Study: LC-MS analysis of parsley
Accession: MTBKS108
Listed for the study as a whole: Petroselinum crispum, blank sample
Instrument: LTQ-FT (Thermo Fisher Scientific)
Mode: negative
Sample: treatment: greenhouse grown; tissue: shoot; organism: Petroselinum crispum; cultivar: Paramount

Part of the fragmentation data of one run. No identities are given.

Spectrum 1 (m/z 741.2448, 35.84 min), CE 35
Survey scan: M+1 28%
ions = [(724.2143,6),(710.5367,15),(656.2239,5),(626.4366,5),(604.2546,100),(603.2437,9),(580.2639,95),(579.3686,48),(442.1072,31),(441.0413,14),(420.2546,5)]

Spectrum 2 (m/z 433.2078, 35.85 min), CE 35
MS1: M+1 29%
ions = [(415.1541,24),(389.2670,9),(387.1785,29),(386.4666,16),(385.3593,4),(368.9230,6),(319.2916,6),(301.0466,7),(270.2270,4),(253.2403,12),(238.9490,6),(235.2566,11),(225.2236,6),(210.0009,6),(193.2126,6),(178.9562,100),(167.9723,7),(160.9149,8),(149.0951,4),(142.9544,9)]

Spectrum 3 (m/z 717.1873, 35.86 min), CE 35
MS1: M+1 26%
ions = [(700.2748,75),(674.2563,30),(656.3963,23),(655.2084,100),(654.1607,24),(631.1541,22),(547.3149,24),(534.5303,48),(529.4019,41),(499.1868,52),(453.9783,26),(423.9417,16),(394.0320,18),(359.3483,45),(329.3008,25)]

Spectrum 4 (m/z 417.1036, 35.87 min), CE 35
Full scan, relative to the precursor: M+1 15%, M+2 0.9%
ions = [(401.1588,7),(400.1529,17),(374.2283,5),(287.1151,18),(286.0763,46),(285.0888,23),(268.1281,9),(267.0963,6),(243.0779,28),(242.1023,100),(241.0614,72),(224.1468,5),(223.0649,5),(220.1255,8),(219.0197,5),(208.0048,5),(206.9782,8),(181.0783,5),(180.0863,17),(179.0090,19),(178.1086,7),(177.0749,8),(164.0507,16),(163.0252,18),(153.9835,16),(152.9617,39),(152.0277,67),(151.0365,28)]

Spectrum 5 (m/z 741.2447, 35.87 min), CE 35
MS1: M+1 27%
ions = [(724.1511,6),(697.8240,6),(626.4158,6),(604.2803,57),(602.8561,12),(580.2385,100),(579.0532,11),(531.1463,5),(442.1500,7),(441.1323,10),(419.2106,5)]

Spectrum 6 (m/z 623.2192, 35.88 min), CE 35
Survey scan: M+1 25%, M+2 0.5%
ions = [(610.2844,18),(606.2959,68),(596.1329,7),(590.3987,12),(583.0908,15),(582.2034,18),(580.6285,25),(544.1622,23),(495.3102,26),(493.2737,15),(492.1316,27),(486.3828,100),(463.1064,9),(462.2973,68),(460.3019,18),(444.3254,7),(411.4769,13),(354.0459,7),(353.4150,55),(348.2050,52),(342.2992,27),(340.9650,11),(324.3530,7),(313.9439,29),(313.3080,13),(300.3253,33),(299.0025,47),(294.1573,16),(283.1932,32),(282.1302,19),(276.2394,18),(257.0916,19),(241.0305,49)]

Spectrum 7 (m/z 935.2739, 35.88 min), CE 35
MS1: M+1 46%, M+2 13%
ions = [(750.2045,100),(478.9797,33)]

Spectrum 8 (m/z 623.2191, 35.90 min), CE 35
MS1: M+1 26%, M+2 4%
ions = [(606.2964,16),(603.9723,45),(594.5029,43),(580.1797,14),(566.1685,20),(503.2584,16),(496.0595,18),(487.4001,14),(486.1291,100),(485.2123,63),(477.6799,12),(469.9578,29),(463.2491,10),(462.2730,64),(448.3751,24),(434.3912,30),(409.3356,21),(353.8832,17),(348.2664,61),(326.2706,10),(324.0835,32),(323.0633,19),(315.3043,14),(312.9833,26),(311.1931,13),(306.3082,15),(300.1735,28),(299.0850,69),(298.0223,11),(292.2944,45),(283.9326,16),(283.1255,15),(272.9879,21),(256.1294,16),(254.9586,13),(239.8768,25)]

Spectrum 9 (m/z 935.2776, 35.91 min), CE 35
ions = [(709.4481,83),(266.1234,100)]

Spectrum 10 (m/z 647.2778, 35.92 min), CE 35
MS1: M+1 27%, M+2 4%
ions = [(629.1166,12),(613.3729,6),(603.3883,7),(595.5049,5),(509.2382,100),(485.2466,18),(471.9438,5),(445.0684,17),(443.1534,23),(419.1617,5),(407.1216,9),(323.1870,6),(309.0769,6),(203.0328,7)]

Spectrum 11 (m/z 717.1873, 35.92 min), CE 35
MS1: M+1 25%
ions = [(702.0982,5),(701.4297,86),(700.8239,23),(674.9705,10),(659.6000,10),(657.4496,6),(635.5099,11),(609.1743,23),(591.1745,100),(557.1927,73),(555.4594,7),(539.2339,13),(513.2126,5),(495.2194,5),(485.1230,21),(455.4417,21),(447.4623,5),(446.2819,10),(429.2715,15),(405.1484,8),(395.1348,7),(377.0259,7),(323.1042,36),(308.0595,5),(290.9381,10),(274.9924,13),(271.2417,7),(269.1099,18),(254.8449,5),(250.9925,22),(241.2109,7),(233.0583,17),(231.2442,16),(221.1651,14),(215.2249,12),(213.0746,13)]

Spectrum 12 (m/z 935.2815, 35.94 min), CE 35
ions = [(857.6037,63),(813.3850,78),(323.1064,100),(286.0942,74)]

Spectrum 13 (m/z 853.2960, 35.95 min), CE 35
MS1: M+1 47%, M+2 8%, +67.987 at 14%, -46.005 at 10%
ions = [(836.6437,15),(835.2709,45),(809.0324,36),(769.2196,100),(755.2057,25),(732.1010,72),(699.0443,14),(690.6508,29),(686.7410,55),(674.9653,15),(640.4067,9),(610.5244,19),(545.0424,16),(535.1985,42),(507.0677,68),(436.1143,25),(433.5303,14),(363.3328,10),(302.8519,11),(299.1301,17),(266.0604,88)]

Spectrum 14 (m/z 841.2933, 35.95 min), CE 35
ions = [(825.4483,51),(824.4200,100),(799.4017,7),(798.7484,11),(781.1045,4),(780.4040,19),(773.2471,19),(769.5029,13),(764.2892,15),(763.3653,16),(753.1974,6),(745.2751,7),(730.1510,15),(722.1470,8),(714.8965,21),(681.2730,24),(666.8304,27),(642.2242,9),(591.1779,12),(578.2603,6),(556.8530,17),(543.2314,12),(519.0693,12),(513.2350,9),(505.2961,21),(485.3776,5),(444.0864,5),(442.8615,8),(417.2389,30),(325.2564,19),(323.1669,34),(273.1458,6)]

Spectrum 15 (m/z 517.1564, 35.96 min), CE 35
ions = [(499.0320,100),(487.1411,18),(481.0311,15),(473.0975,40),(457.2188,4),(451.0314,5),(431.2305,8),(413.2300,32),(355.1665,12),(337.0732,9),(193.0490,6)]

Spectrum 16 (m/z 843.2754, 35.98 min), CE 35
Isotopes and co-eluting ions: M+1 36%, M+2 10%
ions = [(825.7917,19),(825.1335,28),(824.3361,100),(821.4117,15),(810.8090,5),(809.6099,7),(799.2180,4),(771.0879,12),(763.4031,41),(756.5771,9),(719.2904,15),(717.2018,5),(711.6093,6),(710.9858,12),(681.3264,4),(680.0609,6),(659.0399,7),(592.3607,4),(557.2990,26),(538.7850,11),(533.3086,16),(519.3556,7),(518.2624,6),(513.4856,5),(505.5552,17),(501.2736,10),(471.3015,9),(425.3762,19),(420.2818,7),(417.3350,5),(416.3136,27),(357.2597,10),(319.0905,5),(298.8430,11)]

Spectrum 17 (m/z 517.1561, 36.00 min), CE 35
ions = [(499.1176,100),(487.0878,12),(481.1524,13),(473.1340,29),(471.0297,5),(457.2769,5),(431.2202,8),(413.1862,35),(355.2124,6),(337.2169,7),(281.1149,9)]

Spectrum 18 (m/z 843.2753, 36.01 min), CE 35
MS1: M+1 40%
ions = [(825.2667,98),(824.4393,100),(807.1431,29),(798.9075,97),(783.3038,44),(780.9531,16),(779.8389,20),(771.3491,11),(763.5743,12),(755.5276,17),(754.8624,26),(752.9516,11),(724.8466,27),(722.1053,27),(720.3306,12),(710.6678,34),(709.5591,61),(705.4395,26),(679.2530,32),(667.2930,17),(662.6931,37),(657.1404,16),(648.1396,20),(595.2918,27),(557.1682,36),(555.5335,12),(552.2357,14),(536.0074,17),(534.3137,15),(519.3454,21),(505.1805,82),(397.1113,20),(353.0291,49),(337.2723,13),(324.1843,15),(306.8830,14)]

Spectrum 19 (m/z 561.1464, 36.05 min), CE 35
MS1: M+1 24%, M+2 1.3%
ions = [(517.1848,100)]

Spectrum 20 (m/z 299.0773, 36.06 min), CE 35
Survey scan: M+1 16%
ions = [(284.0919,35),(137.0218,100),(92.8660,4)]

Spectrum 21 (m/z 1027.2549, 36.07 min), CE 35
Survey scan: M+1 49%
ions = [(982.3793,53),(917.6367,100),(912.2202,23),(865.5081,60),(856.3889,34)]

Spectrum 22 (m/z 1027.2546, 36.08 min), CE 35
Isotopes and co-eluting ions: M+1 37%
ions = [(1009.5292,17),(1008.5300,22),(983.2587,27),(952.5198,34),(877.6470,100),(684.7823,28),(518.3294,38)]

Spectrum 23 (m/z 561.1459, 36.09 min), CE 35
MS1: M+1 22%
ions = [(517.1959,100)]

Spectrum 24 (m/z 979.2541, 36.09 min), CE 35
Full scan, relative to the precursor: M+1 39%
ions = [(846.9299,80),(803.1705,45),(797.1299,45),(633.0931,48),(552.1869,20),(470.7882,50),(299.0662,100)]

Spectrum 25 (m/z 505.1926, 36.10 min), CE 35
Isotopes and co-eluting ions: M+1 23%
ions = [(487.1253,100),(473.0824,40),(469.2547,16),(461.2207,5),(459.1554,23),(445.2385,70),(443.2497,8),(429.2349,28),(425.2437,5),(417.2093,11),(415.2184,11),(399.1819,60),(387.2234,13),(385.0595,14),(343.1626,12),(337.0788,13),(315.2171,13),(235.1677,8),(217.1258,4),(193.0152,12),(191.0427,5),(175.0340,22),(172.9553,5),(167.1120,6),(160.9347,6),(157.0339,11)]

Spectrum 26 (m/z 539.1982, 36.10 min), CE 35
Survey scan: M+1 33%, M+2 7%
ions = [(377.1631,100),(317.1470,16),(287.1396,5),(215.1427,21)]

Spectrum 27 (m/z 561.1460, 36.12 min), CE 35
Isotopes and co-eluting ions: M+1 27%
ions = [(517.2069,100)]

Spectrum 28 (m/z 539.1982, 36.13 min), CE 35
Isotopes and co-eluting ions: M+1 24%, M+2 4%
ions = [(377.0651,100),(317.0745,14),(287.1258,5),(257.1671,4),(215.0590,21)]

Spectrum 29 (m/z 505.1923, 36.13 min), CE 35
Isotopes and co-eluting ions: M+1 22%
ions = [(487.2083,100),(486.5102,5),(473.1096,45),(469.1880,17),(461.3596,4),(459.2474,28),(445.1951,63),(443.2711,10),(429.1925,28),(427.2448,7),(425.2007,6),(417.2419,9),(415.1848,15),(399.1195,70),(387.3255,17),(385.1696,14),(343.1358,12),(337.0709,10),(335.1664,5),(315.1253,11),(193.0187,7),(175.0929,28),(173.1469,10),(167.1712,4),(161.0565,5),(157.0261,8)]

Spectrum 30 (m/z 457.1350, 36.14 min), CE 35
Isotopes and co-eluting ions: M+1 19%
ions = [(293.0576,13),(233.0775,8),(163.0186,100)]
